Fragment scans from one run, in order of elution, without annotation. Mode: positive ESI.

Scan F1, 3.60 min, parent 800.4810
**abundant [30-100%]** 184.0733
**less abundant [10-30%]** 86.0972	800.4791
**low abundance [0-10%]** 104.1076	125.0003	185.0770	529.3282	724.0576

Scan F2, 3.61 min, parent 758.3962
**abundant [30-100%]** 184.0734
**less abundant [10-30%]** 86.0970
**low abundance [0-10%]** 60.0817	125.0000

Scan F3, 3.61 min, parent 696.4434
**abundant [30-100%]** 184.0733
**less abundant [10-30%]** 86.0970	696.4460
**low abundance [0-10%]** 125.0005	185.0768

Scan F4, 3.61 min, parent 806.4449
**abundant [30-100%]** 184.0733
**less abundant [10-30%]** 86.0970	806.4433
**low abundance [0-10%]** 104.1075	125.0002

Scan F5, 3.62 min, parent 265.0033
**abundant [30-100%]** 256.0031	265.0033
**less abundant [10-30%]** 71.0949	241.9876
**low abundance [0-10%]** 71.0916	196.9663	223.9764	237.9930

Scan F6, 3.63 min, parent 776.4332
**abundant [30-100%]** 184.0734
**less abundant [10-30%]** 86.0970	776.4329
**low abundance [0-10%]** 60.0816	104.1073	124.9999

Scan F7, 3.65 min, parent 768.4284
**abundant [30-100%]** 184.0734
**less abundant [10-30%]** 86.0971
**low abundance [0-10%]** 60.0817	71.0969	104.1077	125.0002

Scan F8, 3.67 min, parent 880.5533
**abundant [30-100%]** 184.0733	880.5538
**less abundant [10-30%]** 86.0970
**low abundance [0-10%]** 104.1074	124.9998	185.0771	862.5471

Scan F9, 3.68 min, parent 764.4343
**abundant [30-100%]** 184.0734
**less abundant [10-30%]** 86.0971	764.4357
**low abundance [0-10%]** 104.1076	125.0000	746.4250

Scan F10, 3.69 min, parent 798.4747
**abundant [30-100%]** 184.0733
**less abundant [10-30%]** 86.0969	798.4800
**low abundance [0-10%]** 125.0002

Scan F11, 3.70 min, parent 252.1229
**abundant [30-100%]** 196.0611	224.0915	252.1230
**low abundance [0-10%]** 189.8991	244.0126

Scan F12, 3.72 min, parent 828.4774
**abundant [30-100%]** 184.0733
**less abundant [10-30%]** 86.0969
**low abundance [0-10%]** 104.1077	125.0002	185.0781	559.3328	629.4130

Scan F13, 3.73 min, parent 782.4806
**abundant [30-100%]** 184.0734
**less abundant [10-30%]** 86.0971	782.4796
**low abundance [0-10%]** 104.1073	125.0001

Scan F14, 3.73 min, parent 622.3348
**abundant [30-100%]** 184.0733	622.3350
**less abundant [10-30%]** 71.0904	86.0971
**low abundance [0-10%]** 71.0863	124.9999	250.0954	269.7196	501.9090

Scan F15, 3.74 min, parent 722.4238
**abundant [30-100%]** 184.0735	722.4236
**less abundant [10-30%]** 86.0970
**low abundance [0-10%]** 60.0816	104.1074	125.0000

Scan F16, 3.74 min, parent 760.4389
**abundant [30-100%]** 184.0735
**less abundant [10-30%]** 86.0970	185.0769
**low abundance [0-10%]** 104.1077	125.0005	743.4281

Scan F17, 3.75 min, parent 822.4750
**abundant [30-100%]** 184.0733
**less abundant [10-30%]** 86.0970
**low abundance [0-10%]** 60.0817	124.9999

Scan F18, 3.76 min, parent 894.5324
**abundant [30-100%]** 184.0733	894.5355
**less abundant [10-30%]** 86.0970
**low abundance [0-10%]** 104.1074	124.9999	876.5269

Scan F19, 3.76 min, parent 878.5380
**abundant [30-100%]** 184.0733	878.5380
**less abundant [10-30%]** 86.0970
**low abundance [0-10%]** 104.1071	125.0001	860.5321

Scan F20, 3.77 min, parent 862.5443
**abundant [30-100%]** 184.0734
**less abundant [10-30%]** 86.0970	862.5440
**low abundance [0-10%]** 60.0817	104.1073	124.9995	844.5283

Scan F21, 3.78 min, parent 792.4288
**abundant [30-100%]** 184.0733
**less abundant [10-30%]** 86.0970	792.4301
**low abundance [0-10%]** 60.0815	104.1074	125.0000

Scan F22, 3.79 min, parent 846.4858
**abundant [30-100%]** 184.0733	846.4855
**less abundant [10-30%]** 71.0652	86.0970
**low abundance [0-10%]** 104.1078	125.0003	575.3312

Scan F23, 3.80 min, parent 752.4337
**abundant [30-100%]** 184.0734
**less abundant [10-30%]** 86.0970	752.4336
**low abundance [0-10%]** 60.0816	104.1075	125.0000

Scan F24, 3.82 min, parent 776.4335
**abundant [30-100%]** 184.0733
**less abundant [10-30%]** 86.0970	776.4349
**low abundance [0-10%]** 60.0817	104.1073	124.9999	758.4252

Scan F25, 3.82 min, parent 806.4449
**abundant [30-100%]** 184.0734
**less abundant [10-30%]** 86.0971	806.4437
**low abundance [0-10%]** 125.0003

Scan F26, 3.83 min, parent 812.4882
**abundant [30-100%]** 184.0734
**less abundant [10-30%]** 86.0970
**low abundance [0-10%]** 125.0004	723.8256

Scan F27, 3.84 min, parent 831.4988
**abundant [30-100%]** 184.0733
**less abundant [10-30%]** 86.0971	831.4915
**low abundance [0-10%]** 124.9998	185.0769	630.4067	723.8500

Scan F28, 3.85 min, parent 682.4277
**abundant [30-100%]** 184.0734
**less abundant [10-30%]** 86.0973	682.4225
**low abundance [0-10%]** 124.9999	535.5970

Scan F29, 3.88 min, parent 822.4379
**abundant [30-100%]** 184.0733
**less abundant [10-30%]** 71.0696
**low abundance [0-10%]** 71.0740	86.0970

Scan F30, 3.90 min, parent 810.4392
**abundant [30-100%]** 184.0734
**less abundant [10-30%]** 71.0180	86.0970	810.4463
**low abundance [0-10%]** 60.0817	125.0004

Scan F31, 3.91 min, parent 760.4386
**abundant [30-100%]** 184.0734
**less abundant [10-30%]** 86.0970	185.0768
**low abundance [0-10%]** 125.0003	743.4341

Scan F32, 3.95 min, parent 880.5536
**abundant [30-100%]** 184.0734	880.5535
**less abundant [10-30%]** 86.0970
**low abundance [0-10%]** 104.1071	125.0002	185.0769	862.5441

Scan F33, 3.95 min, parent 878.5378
**abundant [30-100%]** 184.0734	878.5380
**less abundant [10-30%]** 86.0971
**low abundance [0-10%]** 104.1071	125.0001	860.5272

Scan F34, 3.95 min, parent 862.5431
**abundant [30-100%]** 184.0734	862.5433
**less abundant [10-30%]** 86.0972
**low abundance [0-10%]** 104.1077	125.0000	844.5215

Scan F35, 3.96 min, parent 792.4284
**abundant [30-100%]** 184.0734
**less abundant [10-30%]** 86.0970	792.4308
**low abundance [0-10%]** 60.0816	104.1074	125.0000

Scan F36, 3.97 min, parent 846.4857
**abundant [30-100%]** 184.0734	846.4864
**less abundant [10-30%]** 71.0760	86.0970
**low abundance [0-10%]** 104.1074	125.0003	575.3296

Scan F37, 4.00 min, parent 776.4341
**abundant [30-100%]** 184.0734
**less abundant [10-30%]** 86.0970	776.4349
**low abundance [0-10%]** 60.0816	104.1075	125.0000	758.4245

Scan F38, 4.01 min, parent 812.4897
**abundant [30-100%]** 184.0734
**less abundant [10-30%]** 86.0971
**low abundance [0-10%]** 124.9998	185.0770

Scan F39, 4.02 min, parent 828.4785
**abundant [30-100%]** 184.0735
**less abundant [10-30%]** 86.0969
**low abundance [0-10%]** 104.1079	125.0003	185.0770	629.4111	723.8712

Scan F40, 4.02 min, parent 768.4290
**abundant [30-100%]** 184.0735
**less abundant [10-30%]** 70.9951	86.0972
**low abundance [0-10%]** 70.9911	104.1076	125.0000

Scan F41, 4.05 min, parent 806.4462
**abundant [30-100%]** 184.0734
**less abundant [10-30%]** 86.0971	806.4474
**low abundance [0-10%]** 125.0004

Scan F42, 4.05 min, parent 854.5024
**abundant [30-100%]** 71.0568	184.0734
**less abundant [10-30%]** 86.0969	854.5029
**low abundance [0-10%]** 104.1079	145.0065	350.3437	397.8320	527.6192

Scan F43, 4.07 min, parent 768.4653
**abundant [30-100%]** 184.0735
**less abundant [10-30%]** 86.0971
**low abundance [0-10%]** 104.1072	125.0003

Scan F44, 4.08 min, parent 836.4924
**abundant [30-100%]** 184.0734
**less abundant [10-30%]** 86.0971	836.4932
**low abundance [0-10%]** 104.1075	213.7932	274.0886	635.1839	723.8067

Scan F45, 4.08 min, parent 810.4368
**abundant [30-100%]** 184.0734
**less abundant [10-30%]** 71.0214	86.0970	810.4467
**low abundance [0-10%]** 104.1075	124.9998

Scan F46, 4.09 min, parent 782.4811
**abundant [30-100%]** 184.0734
**less abundant [10-30%]** 86.0971	782.4816
**low abundance [0-10%]** 124.9998

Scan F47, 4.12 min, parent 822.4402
**abundant [30-100%]** 184.0733
**less abundant [10-30%]** 86.0970
**low abundance [0-10%]** 125.0004	185.0776	693.3555

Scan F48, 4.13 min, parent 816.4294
**abundant [30-100%]** 184.0734
**less abundant [10-30%]** 86.0972
**low abundance [0-10%]** 71.0735	125.0000	146.9819	185.0774	203.9481	298.9754	516.7814	545.3290

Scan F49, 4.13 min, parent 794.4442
**abundant [30-100%]** 184.0734
**less abundant [10-30%]** 86.0970	794.4446
**low abundance [0-10%]** 60.0816	104.1073	124.9999

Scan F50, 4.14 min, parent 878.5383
**abundant [30-100%]** 184.0734	878.5383
**less abundant [10-30%]** 86.0970
**low abundance [0-10%]** 104.1072	125.0001	860.5286

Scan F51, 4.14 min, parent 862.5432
**abundant [30-100%]** 184.0733
**less abundant [10-30%]** 86.0971	862.5450
**low abundance [0-10%]** 60.0816	104.1076	124.9998	844.5293

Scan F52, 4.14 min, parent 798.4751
**abundant [30-100%]** 184.0733
**less abundant [10-30%]** 86.0970	798.4767

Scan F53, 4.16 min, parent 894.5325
**abundant [30-100%]** 184.0733	894.5356
**less abundant [10-30%]** 86.0970
**low abundance [0-10%]** 104.1074	125.0000	876.5294

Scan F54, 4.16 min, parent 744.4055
**abundant [30-100%]** 184.0734	744.4044
**less abundant [10-30%]** 86.0970	561.3391
**low abundance [0-10%]** 71.0715	71.0759	125.0003	146.9821	185.0772	335.2198

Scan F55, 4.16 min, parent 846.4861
**abundant [30-100%]** 184.0733	846.4855
**less abundant [10-30%]** 86.0970
**low abundance [0-10%]** 104.1076	125.0004	575.3290	723.8589

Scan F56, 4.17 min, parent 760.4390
**abundant [30-100%]** 184.0734
**less abundant [10-30%]** 86.0970	185.0773
**low abundance [0-10%]** 125.0004	723.8734	743.4253

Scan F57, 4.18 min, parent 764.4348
**abundant [30-100%]** 184.0733
**less abundant [10-30%]** 86.0970	764.4379
**low abundance [0-10%]** 104.1071	125.0002	746.4335

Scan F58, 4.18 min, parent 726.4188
**abundant [30-100%]** 184.0733	726.4160
**less abundant [10-30%]** 86.0971
**low abundance [0-10%]** 104.1077	125.0003	185.0769	543.3265

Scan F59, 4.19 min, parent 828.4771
**abundant [30-100%]** 184.0733
**less abundant [10-30%]** 86.0971
**low abundance [0-10%]** 60.0817	104.1076	125.0005	185.0765	559.3397	723.8468

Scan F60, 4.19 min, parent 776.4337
**abundant [30-100%]** 184.0734
**less abundant [10-30%]** 86.0970	776.4343
**low abundance [0-10%]** 60.0816	104.1075	125.0000	758.4244

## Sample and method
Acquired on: Q Exactive
Material: lipid standard mix
Method: reverse phase LC, Q Exactive, positive mode
Run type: standard
Study: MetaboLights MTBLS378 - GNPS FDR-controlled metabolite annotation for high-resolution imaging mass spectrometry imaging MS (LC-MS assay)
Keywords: GNPS Metabolomics MetaboLights
